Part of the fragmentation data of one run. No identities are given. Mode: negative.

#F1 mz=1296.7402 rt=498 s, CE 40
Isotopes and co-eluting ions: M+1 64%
m/z = 872.4893; 871.4864; 871.3060; 424.2466; 228.2052; 227.2010; 214.0471
Relative = 27; 357; 24; 262; 23; 999; 21

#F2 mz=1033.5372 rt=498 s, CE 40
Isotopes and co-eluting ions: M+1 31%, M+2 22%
m/z = 1033.5387; 587.3014; 586.2995; 518.2503; 424.2465; 228.2045; 227.2010; 217.7583; 196.0370; 152.9947; 140.0107; 78.9577
Relative = 32; 56; 619; 26; 263; 49; 999; 78; 109; 135; 36; 197

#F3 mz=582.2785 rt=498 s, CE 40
m/z = 450.2649; 381.2041; 253.2172; 242.9429; 227.2011; 196.0373; 174.9558; 152.9948; 146.9603; 143.0706; 121.9999; 78.9577; 61.0280
Relative = 128; 325; 411; 123; 168; 230; 285; 999; 126; 54; 88; 756; 49

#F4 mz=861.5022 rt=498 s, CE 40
m/z = 436.2451; 424.2493; 274.1700; 257.9026; 239.2001; 227.2013; 224.7809; 215.0773; 111.9259; 78.9578
Relative = 624; 402; 133; 130; 666; 999; 151; 129; 149; 277

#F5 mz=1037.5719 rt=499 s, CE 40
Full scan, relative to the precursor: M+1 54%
m/z = 612.3162; 572.3032; 450.2629; 267.2332; 253.2168; 227.2012; 224.7930; 224.7716; 196.0384; 152.9946; 112.9845; 78.9579
Relative = 820; 267; 159; 174; 999; 140; 83; 114; 109; 295; 184; 405

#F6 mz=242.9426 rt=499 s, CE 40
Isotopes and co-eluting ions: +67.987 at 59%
m/z = 202.9927; 174.9551; 160.9760; 146.9601; 118.9650; 59.0126
Relative = 41; 999; 33; 754; 147; 447

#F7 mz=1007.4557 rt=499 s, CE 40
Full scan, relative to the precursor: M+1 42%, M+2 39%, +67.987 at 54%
m/z = 871.4905; 492.2341; 424.2462; 228.2049; 227.2010; 214.0489; 196.0375; 152.9951; 140.0107; 78.9579
Relative = 82; 149; 394; 43; 999; 28; 22; 32; 23; 83

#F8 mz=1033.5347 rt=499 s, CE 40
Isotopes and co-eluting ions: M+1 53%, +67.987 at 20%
m/z = 587.3009; 586.2991; 518.2464; 424.2460; 268.0589; 228.2040; 227.2011; 214.0478; 196.0373; 152.9950; 140.0107; 78.9578
Relative = 53; 682; 28; 277; 34; 51; 999; 20; 116; 168; 38; 252

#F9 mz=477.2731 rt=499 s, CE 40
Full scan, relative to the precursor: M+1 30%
m/z = 477.2727; 309.2808; 309.2439; 251.0398; 249.0643; 228.2046; 227.2011; 196.0369; 193.0373; 152.9951; 78.9577
Relative = 531; 85; 27; 22; 56; 32; 999; 33; 27; 61; 167

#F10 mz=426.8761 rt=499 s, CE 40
m/z = 230.2101; 229.2072; 228.2045; 227.2011; 140.0108; 78.9578
Relative = 59; 999; 736; 863; 24; 71

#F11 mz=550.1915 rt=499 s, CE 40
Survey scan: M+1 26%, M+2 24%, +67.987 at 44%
m/z = 482.2037; 424.2466; 227.2010; 224.7840; 217.9124; 217.8712; 196.9425; 184.1277; 166.9131; 152.9948; 148.1461; 78.9575
Relative = 467; 183; 999; 93; 198; 233; 63; 67; 53; 167; 58; 157

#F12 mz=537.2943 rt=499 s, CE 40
m/z = 537.2953; 283.8396; 227.2008; 152.9946; 123.0110; 112.9842; 78.9577; 72.9526; 51.0063
Relative = 684; 78; 810; 999; 71; 131; 526; 59; 60

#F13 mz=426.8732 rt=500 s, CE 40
m/z = 230.2098; 229.2073; 228.2046; 227.2012; 217.9310; 140.0109; 78.9578
Relative = 56; 999; 716; 807; 57; 22; 77

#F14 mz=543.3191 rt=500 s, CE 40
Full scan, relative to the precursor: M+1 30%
m/z = 228.2039; 227.2011; 227.1753; 218.8302; 218.8030; 192.9865; 152.9948; 96.9685; 78.9578
Relative = 34; 999; 36; 67; 73; 28; 261; 37; 203

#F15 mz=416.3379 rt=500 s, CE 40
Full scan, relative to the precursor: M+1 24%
m/z = 376.9847; 315.2841; 303.4431; 81.0922; 55.3737
Relative = 622; 640; 999; 661; 589

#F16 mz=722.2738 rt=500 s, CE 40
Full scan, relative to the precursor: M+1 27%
m/z = 586.2327; 518.2498; 461.6654; 336.0519; 297.1292; 227.2021; 218.1120; 218.0865; 196.0370; 192.9884; 152.9949; 112.9839; 96.9687; 78.9577
Relative = 181; 178; 117; 146; 116; 589; 955; 301; 186; 350; 999; 132; 158; 765

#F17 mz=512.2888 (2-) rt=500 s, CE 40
m/z = 943.0152; 757.3546; 554.2675; 547.6473; 512.2878; 303.4348; 285.2299; 268.2362; 267.2324; 253.2188; 227.2001; 152.9949; 88.1017; 78.9580
Relative = 43; 99; 33; 47; 427; 46; 34; 50; 999; 35; 34; 403; 37; 192

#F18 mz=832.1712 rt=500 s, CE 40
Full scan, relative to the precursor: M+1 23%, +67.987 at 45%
m/z = 628.2144; 560.2197; 492.2346; 424.2445; 309.1200; 278.8737; 269.0912; 248.9587; 227.2006; 224.7940; 210.1926; 180.9715; 112.9840; 78.9578
Relative = 93; 126; 494; 146; 80; 94; 91; 192; 999; 103; 83; 104; 676; 98

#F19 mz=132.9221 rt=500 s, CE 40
m/z = 132.9221; 117.9173; 116.9194; 115.9195; 100.9323
Relative = 110; 64; 97; 999; 52

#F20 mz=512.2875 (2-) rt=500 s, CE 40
m/z = 757.3461; 648.1901; 512.2864; 443.5063; 268.2370; 267.2327; 257.3300; 253.2164; 227.2019; 220.3031; 152.9949; 111.8699; 104.9533; 78.9577
Relative = 90; 37; 429; 33; 63; 999; 33; 39; 48; 164; 338; 33; 35; 196

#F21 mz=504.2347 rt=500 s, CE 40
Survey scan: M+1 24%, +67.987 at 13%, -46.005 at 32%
m/z = 504.2293; 437.2343; 436.2457; 268.2378; 267.2348; 254.2210; 253.2181; 239.2008; 219.0476; 219.0236; 196.0381; 152.9947; 78.9576; 59.0128
Relative = 130; 119; 874; 117; 101; 186; 89; 999; 369; 153; 113; 267; 361; 89

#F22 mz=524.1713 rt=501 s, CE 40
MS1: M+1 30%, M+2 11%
m/z = 524.1727; 488.1545; 424.2479; 381.2065; 235.9184; 227.2010; 196.8951; 180.8990; 179.8916; 178.8837; 152.9946; 141.9591; 99.9246; 78.9578
Relative = 918; 133; 111; 112; 104; 891; 257; 108; 209; 146; 844; 173; 126; 999

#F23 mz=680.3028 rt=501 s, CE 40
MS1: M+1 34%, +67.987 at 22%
m/z = 544.2634; 526.2546; 484.2472; 308.0500; 290.0409; 272.0309; 268.0600; 253.2172; 208.0379; 196.0376; 192.9874; 152.9947; 96.9685; 78.9578
Relative = 586; 256; 71; 83; 173; 92; 88; 264; 119; 130; 366; 999; 115; 958

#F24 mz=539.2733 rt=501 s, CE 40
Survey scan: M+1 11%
m/z = 477.2725; 403.3233; 227.2251; 227.2011; 218.0056; 196.0378; 153.9974; 152.9950; 130.9431; 115.9191; 78.9575
Relative = 483; 40; 78; 999; 466; 53; 40; 154; 108; 67; 219

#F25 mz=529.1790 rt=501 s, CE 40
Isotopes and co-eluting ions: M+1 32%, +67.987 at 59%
m/z = 461.1895; 393.2044; 329.3506; 227.2017; 225.1852; 221.7824; 221.7565; 195.9234; 185.0213; 167.0101; 152.9951; 112.9846; 110.9839; 78.9577
Relative = 326; 665; 46; 250; 999; 97; 109; 45; 55; 164; 45; 56; 59; 155

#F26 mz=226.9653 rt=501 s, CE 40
m/z = 217.8780; 206.9867; 178.9929; 166.9943; 162.9977; 159.9785; 158.9774; 142.9912; 130.9824; 114.9877; 102.9875; 86.9925; 70.9977
Relative = 510; 65; 57; 61; 139; 73; 998; 100; 999; 203; 140; 110; 113

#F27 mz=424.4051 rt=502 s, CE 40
m/z = 228.2049; 227.2015; 196.0373; 140.0107; 78.9578
Relative = 46; 999; 42; 24; 70

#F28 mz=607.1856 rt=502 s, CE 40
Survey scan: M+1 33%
m/z = 491.2098; 395.8666; 351.9878; 326.0103; 307.9987; 265.9466; 233.9618; 227.2008; 208.9308; 198.9319; 194.9150; 152.9947; 130.9431; 78.9578
Relative = 90; 79; 430; 80; 744; 85; 183; 92; 113; 78; 117; 186; 92; 999

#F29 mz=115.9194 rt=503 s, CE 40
m/z = 115.9197; 100.9251; 99.9246
Relative = 999; 10; 274

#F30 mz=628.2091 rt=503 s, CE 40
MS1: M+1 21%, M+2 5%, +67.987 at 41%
m/z = 492.2333; 424.2467; 228.2046; 227.2011; 221.2320; 196.0372; 152.9947; 140.0111; 112.9844; 78.9578
Relative = 234; 520; 38; 999; 35; 115; 26; 46; 126; 127

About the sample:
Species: Edwardsiella tarda
Acquired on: Agilent 6470A
Run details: strain: ATCC 15947; material: Bacterial cells; medium: M9 minimal medium; treatment: control (no arginine); time: 5 h; sample source: Wild-type
Project: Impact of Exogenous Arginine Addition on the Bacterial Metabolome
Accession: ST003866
